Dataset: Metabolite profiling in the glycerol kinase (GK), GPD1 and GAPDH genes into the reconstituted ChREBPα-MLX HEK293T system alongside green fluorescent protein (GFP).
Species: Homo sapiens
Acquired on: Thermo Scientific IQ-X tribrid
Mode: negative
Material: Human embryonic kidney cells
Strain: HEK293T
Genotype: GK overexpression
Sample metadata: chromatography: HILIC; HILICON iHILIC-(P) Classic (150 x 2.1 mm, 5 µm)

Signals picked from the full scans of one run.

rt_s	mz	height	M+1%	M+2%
907	521.800	1.5e4	-	-
907	206.929	1.4e4	-	-
907	285.932	1.3e4	-	-
907	271.899	1.2e4	-	-
908	440.802	1.9e5	36	8
908	594.746	1.7e5	-	-
908	220.944	1.5e5	-	-
908	676.691	1.5e5	22	26
908	379.833	1.3e5	29	-
908	203.929	1.0e5	-	-
908	782.655	9.1e4	-	-
908	156.952	7.9e4	-	-
908	431.831	6.5e4	-	-
908	493.784	6.2e4	-	-
908	399.830	5.8e4	-	-
908	668.704	5.3e4	62	-
908	501.771	5.1e4	-	-
908	375.844	5.1e4	-	-
908	615.722	4.9e4	-	-
908	187.934	4.9e4	-	-
908	716.684	4.8e4	-	-
908	635.718	4.7e4	-	-
908	596.744	4.7e4	-	-
908	532.771	3.9e4	-	-
908	530.792	3.5e4	-	-
908	513.777	3.4e4	-	-
908	180.932	3.1e4	-	-
908	718.682	2.5e4	-	-
908	125.981	2.2e4	-	-
908	553.769	2.0e4	-	-
908	497.782	1.9e4	-	-
908	415.837	1.9e4	-	-
908	344.880	1.2e4	-	-
910	285.875	1.5e5	-	-
910	610.719	1.3e5	-	-
910	302.890	1.2e5	-	-
910	325.867	1.2e5	-	-
910	692.665	1.1e5	-	-
910	180.952	1.0e5	-	-
910	407.814	7.8e4	-	-
910	572.726	7.4e4	-	-
910	200.942	7.2e4	-	-
910	798.629	6.7e4	-	-
910	387.820	6.7e4	41	-
910	814.603	5.4e4	-	-
910	447.805	5.2e4	-	-
910	309.872	5.1e4	-	-
910	269.880	5.1e4	-	-
910	163.936	5.0e4	-	-
910	684.678	4.4e4	-	-
910	612.718	4.2e4	-	-
910	623.709	3.9e4	-	-
910	694.664	3.6e4	-	-
910	546.766	3.6e4	-	-
910	391.818	3.5e4	-	-
910	395.807	3.4e4	-	-
910	732.657	3.3e4	-	-
910	509.758	3.3e4	-	-
910	300.872	3.2e4	-	-
910	529.751	3.1e4	-	-
910	510.758	2.7e4	-	-
910	431.810	2.6e4	-	-
910	287.873	2.2e4	-	-
910	396.806	1.9e4	-	-
910	513.755	1.5e4	-	-
910	198.962	1.4e4	-	-
911	586.701	2.0e5	-	-
911	304.869	1.1e5	-	-
911	140.939	1.0e5	-	-
911	626.693	8.9e4	-	-
911	708.639	8.3e4	24	40
911	456.776	7.8e4	48	-
911	341.841	6.9e4	-	-
911	236.918	6.7e4	-	-
911	358.856	6.7e4	-	-
911	588.700	6.7e4	-	-
911	642.667	6.3e4	-	-
911	830.577	4.7e4	-	-
911	548.745	4.6e4	-	-
911	628.692	3.8e4	-	-
911	644.666	3.7e4	-	-
911	219.903	3.6e4	-	-
911	325.846	3.5e4	-	-
911	463.779	3.5e4	-	-
911	480.794	3.1e4	-	-
911	832.576	2.6e4	-	-
911	748.632	2.6e4	-	-
911	525.732	2.0e4	-	-
911	426.807	1.8e4	-	-
911	288.874	1.8e4	-	-
911	447.784	1.7e4	-	-
911	670.682	1.7e4	-	-
911	116.954	1.6e4	-	-
911	306.867	1.5e4	-	-
911	468.760	1.5e4	-	-
911	409.811	1.4e4	-	-
911	304.888	1.4e4	-	-
911	602.732	1.4e4	-	-
911	402.788	1.4e4	-	-
911	316.846	1.4e4	-	-
911	346.821	1.3e4	-	-
913	520.729	1.9e5	-	-
913	602.675	1.6e5	-	-
913	301.849	8.3e4	-	-
913	522.728	8.0e4	-	-
913	604.673	7.0e4	-	-
913	318.864	6.7e4	-	-
913	194.908	6.5e4	-	-
913	724.613	6.5e4	-	-
913	564.719	5.8e4	-	-
913	423.787	5.2e4	-	-
913	442.781	4.8e4	-	-
913	322.841	4.2e4	-	-
913	158.970	4.2e4	-	-
913	285.854	3.8e4	-	-
913	846.551	3.8e4	-	-
913	374.830	3.7e4	-	-
913	726.611	3.1e4	-	-
913	472.750	2.9e4	-	-
913	141.955	2.6e4	-	-
913	282.887	2.6e4	-	-
913	562.740	2.5e4	-	-
913	848.549	2.5e4	-	-
913	479.753	2.4e4	-	-
913	862.525	2.4e4	-	-
913	566.718	2.3e4	-	-
913	496.768	2.2e4	-	-
913	686.657	2.2e4	-	-
913	545.725	2.2e4	-	-
913	138.947	2.0e4	-	-
913	138.945	1.9e4	-	-
913	824.569	1.9e4	-	-
913	578.714	1.9e4	-	-
913	766.603	1.7e4	-	-
913	203.908	1.6e4	-	-
913	303.847	1.6e4	-	-
913	407.792	1.6e4	-	-
913	864.523	1.6e4	-	-
913	216.916	1.5e4	-	-
913	320.862	1.5e4	-	-
913	404.825	1.4e4	-	-
913	425.785	1.3e4	-	-
913	780.579	1.3e4	-	-
913	444.779	1.3e4	-	-
913	140.946	1.3e4	-	-
913	304.848	1.3e4	-	-
914	536.703	1.3e5	-	-
914	618.649	1.0e5	-	-
914	196.926	6.5e4	-	-
914	580.693	6.5e4	-	-
914	538.701	5.8e4	-	-
914	620.647	5.1e4	-	-
914	458.755	5.0e4	-	-
914	658.641	3.7e4	-	-
914	357.815	3.6e4	-	-
914	740.587	3.6e4	-	-
914	139.975	3.2e4	-	-
914	420.799	3.1e4	-	-
914	298.861	3.0e4	-	-
914	582.691	2.9e4	-	-
914	74.968	2.9e4	-	-
914	439.760	2.8e4	-	-
914	116.955	2.7e4	-	-
914	702.631	2.6e4	-	-
914	742.585	2.2e4	-	-
914	460.753	2.2e4	-	-
914	660.640	2.1e4	-	-
914	341.820	1.9e4	-	-
914	362.795	1.8e4	-	-
914	718.605	1.8e4	-	-
914	280.850	1.8e4	-	-
914	674.615	1.7e4	-	-
914	139.945	1.6e4	-	-
914	484.734	1.4e4	-	-
914	224.883	1.4e4	-	-
914	720.604	1.4e4	-	-
914	561.699	1.4e4	-	-
914	172.926	1.3e4	-	-
914	878.499	1.3e4	-	-
916	496.711	2.0e5	-	-
916	294.825	1.3e5	-	-
916	430.739	9.4e4	-	-
916	498.709	8.8e4	-	-
916	552.677	5.9e4	-	-
916	634.623	5.7e4	-	-
916	596.667	4.5e4	-	-
916	260.905	4.3e4	-	-
916	432.737	4.2e4	-	-
916	436.773	3.8e4	-	-
916	554.675	3.1e4	-	-
916	240.857	3.0e4	-	-
916	317.823	2.8e4	-	-
916	334.838	2.6e4	-	-
916	636.621	2.6e4	-	-
916	598.665	2.5e4	-	-
916	252.892	2.0e4	-	-
916	612.640	1.9e4	-	-
916	756.561	1.9e4	-	-
916	476.727	1.7e4	-	-
916	373.789	1.6e4	-	-
916	500.708	1.5e4	-	-
916	438.772	1.5e4	-	-
916	758.559	1.4e4	-	-
916	512.742	1.3e4	-	-
917	512.685	7.0e4	-	-
917	474.729	3.5e4	-	-
917	514.683	3.3e4	-	-
917	179.910	2.1e4	-	-
917	301.828	1.8e4	-	-
917	154.918	1.7e4	-	-
917	568.651	1.6e4	-	-
917	198.909	1.5e4	-	-
921	114.980	6.3e4	-	-
921	74.968	5.8e4	-	-
921	97.965	2.6e4	-	-
921	100.965	2.0e4	-	-
921	97.984	1.8e4	-	-
921	130.975	1.7e4	-	-
922	116.963	6.5e4	-	-
922	116.964	4.0e4	-	-
922	90.936	2.5e4	-	-
922	96.977	2.0e4	-	-
922	72.971	1.8e4	-	-
922	134.925	1.5e4	-	-
922	72.971	1.3e4	-	-
924	188.939	6.6e4	-	-
924	310.877	3.9e4	-	-
924	228.931	3.8e4	-	-
924	103.999	2.5e4	-	-
930	134.047	1.1e5	-	-
930	125.024	1.9e4	-	-
932	224.165	4.4e4	-	-
934	121.041	7.6e4	-	-
934	84.009	1.7e4	-	-
935	126.031	4.6e4	-	-
937	132.868	3.6e4	-	-
937	134.865	2.5e4	-	-
939	134.047	1.2e5	-	-
939	120.972	3.0e4	-	-
939	115.003	1.7e4	-	-
942	166.957	1.3e5	-	-
942	188.939	9.3e4	-	-
942	228.931	6.9e4	-	-
942	310.877	5.5e4	-	-
942	350.869	3.0e4	-	-
942	184.968	2.5e4	-	-
942	432.815	2.3e4	-	-
942	416.841	1.8e4	-	-
942	140.978	1.7e4	-	-
945	162.960	1.0e5	-	-
945	366.843	3.3e4	-	-
947	95.980	5.7e4	-	-
947	145.098	2.5e4	-	-
948	91.030	3.0e4	-	-
948	115.059	1.6e4	-	-
950	134.047	1.1e5	-	-
950	98.967	5.3e4	-	-
953	228.931	2.3e4	-	-
955	126.031	4.8e4	-	-
957	135.045	2.4e4	-	-
957	114.902	2.3e4	-	-
958	78.959	2.3e4	-	-
961	123.902	1.7e4	-	-
963	306.171	1.6e4	-	-
965	100.040	2.9e4	-	-
966	122.967	8.4e4	-	-
966	162.960	4.7e4	-	-
966	166.957	4.7e4	-	-
966	188.939	3.7e4	-	-
966	228.931	3.3e4	-	-
966	306.076	2.8e4	12	-
966	350.870	1.5e4	-	-
968	142.051	3.5e4	-	-
970	88.040	1.6e5	-	-
971	116.072	7.2e4	7	-
971	143.035	1.6e4	-	-
973	134.047	1.2e5	-	-
973	82.030	3.4e4	-	-
975	126.031	5.0e4	-	-
979	162.960	1.6e5	-	-
979	182.931	1.5e5	-	-
979	166.957	1.5e5	-	-
979	244.905	1.3e5	-	-
979	188.939	1.2e5	-	-
979	228.932	1.1e5	-	-
979	310.877	6.6e4	-	-
979	118.957	5.6e4	-	-
979	178.934	4.3e4	-	-
979	366.844	3.5e4	-	-
979	432.815	3.0e4	-	-
979	119.976	2.7e4	-	-
979	184.968	1.9e4	-	-
979	206.911	1.7e4	-	-
979	85.999	1.4e4	-	-
979	140.939	1.3e4	-	-
979	180.952	1.3e4	-	-
984	130.087	8.0e4	-	-
984	248.973	5.4e4	-	-
988	140.046	1.3e4	-	-
991	265.147	6.8e4	-	-
992	98.967	5.9e4	-	-
992	96.977	3.7e4	-	-
996	96.009	5.5e4	-	-
996	126.031	4.9e4	-	-
999	113.024	2.1e4	-	-
1001	116.035	3.1e4	-	-
1002	98.967	6.0e4	-	-
1002	91.022	2.7e4	-	-
1002	85.004	1.9e4	-	-
1004	131.035	1.5e4	-	-
1005	118.051	1.1e5	-	-
1005	102.019	4.9e4	-	-
1005	180.840	2.4e4	-	-
1005	112.999	1.3e4	-	-
1007	97.029	1.5e4	-	-
1014	134.047	1.2e5	-	-
1014	115.004	1.8e4	-	-
1015	122.967	8.0e4	-	-
1015	162.960	7.9e4	-	-
1015	244.905	5.1e4	-	-
1015	228.931	5.0e4	-	-
1015	188.939	3.9e4	-	-
1015	166.957	3.0e4	-	-
1015	310.877	2.7e4	-	-
1015	283.264	1.9e4	-	-
1015	350.870	1.8e4	-	-
1015	103.999	1.6e4	-	-
1015	181.071	1.5e4	-	-
1017	178.840	1.5e4	-	-
1019	164.071	1.9e4	-	-
1022	212.075	2.8e4	-	-
1025	102.019	5.1e4	-	-
1027	126.031	5.2e4	-	-
1027	162.982	1.4e4	-	-
1030	95.025	2.2e4	-	-
1030	162.960	1.6e4	-	-
1030	188.939	1.5e4	-	-
1040	102.019	4.7e4	-	-
1041	90.028	7.3e4	-	-
1041	87.045	2.1e4	-	-
1043	127.051	2.7e4	-	-
1045	126.031	5.1e4	-	-
1045	178.843	2.5e4	-	-
1046	134.047	1.2e5	-	-
1046	95.980	6.1e4	-	-
1046	116.928	3.8e4	-	-
1046	88.004	1.5e4	-	-
1048	98.967	6.6e4	-	-
1048	71.014	1.7e4	-	-
1050	80.965	7.9e4	-	-
1050	102.056	4.7e4	-	-
1050	176.843	3.9e4	-	-
1050	308.186	1.5e4	-	-
1051	237.124	6.0e4	-	-
1051	85.029	2.3e4	-	-
1051	170.997	1.8e4	-	-
1054	93.034	2.9e4	-	-
1056	89.027	5.5e4	-	-
1056	94.983	2.5e4	-	-
1058	126.031	5.3e4	-	-
1058	102.019	5.1e4	-	-
1058	255.233	3.9e4	-	-
1059	74.025	1.4e5	-	-
1059	95.980	5.8e4	-	-
1059	96.977	3.7e4	-	-
1059	124.040	3.6e4	-	-
1059	75.009	3.4e4	-	-
1059	123.045	2.4e4	-	-
1059	97.041	1.9e4	-	-
1059	172.970	1.8e4	-	-
1059	208.934	1.5e4	-	-
1061	112.985	1.2e5	-	-
1061	179.056	9.6e4	8	-
1061	161.045	3.4e4	-	-
1061	117.019	2.4e4	-	-
1061	123.056	1.5e4	-	-
1063	112.040	2.7e4	-	-
1063	115.040	2.5e4	-	-
1064	86.025	2.5e4	-	-
1066	96.970	2.0e5	-	-
1066	172.958	9.6e4	-	-
1066	122.025	2.8e4	-	-
1066	91.040	2.3e4	-	-
1068	102.019	4.8e4	-	-
1068	165.019	4.8e4	9	-
1068	169.098	4.7e4	-	-
1068	125.035	1.6e4	-	-
1068	309.170	1.4e4	-	-
1069	128.035	1.8e5	-	-
1069	134.047	1.3e5	-	-
1069	96.977	3.6e4	-	-
1069	140.996	3.1e4	-	-
1069	101.061	2.3e4	-	-
1069	157.123	1.6e4	-	-
1071	101.024	8.0e4	-	-
1071	121.041	7.1e4	-	-
1071	270.812	4.1e4	-	-
1071	111.020	4.0e4	-	-
1071	157.062	3.5e4	-	-
1071	130.051	2.3e4	-	-
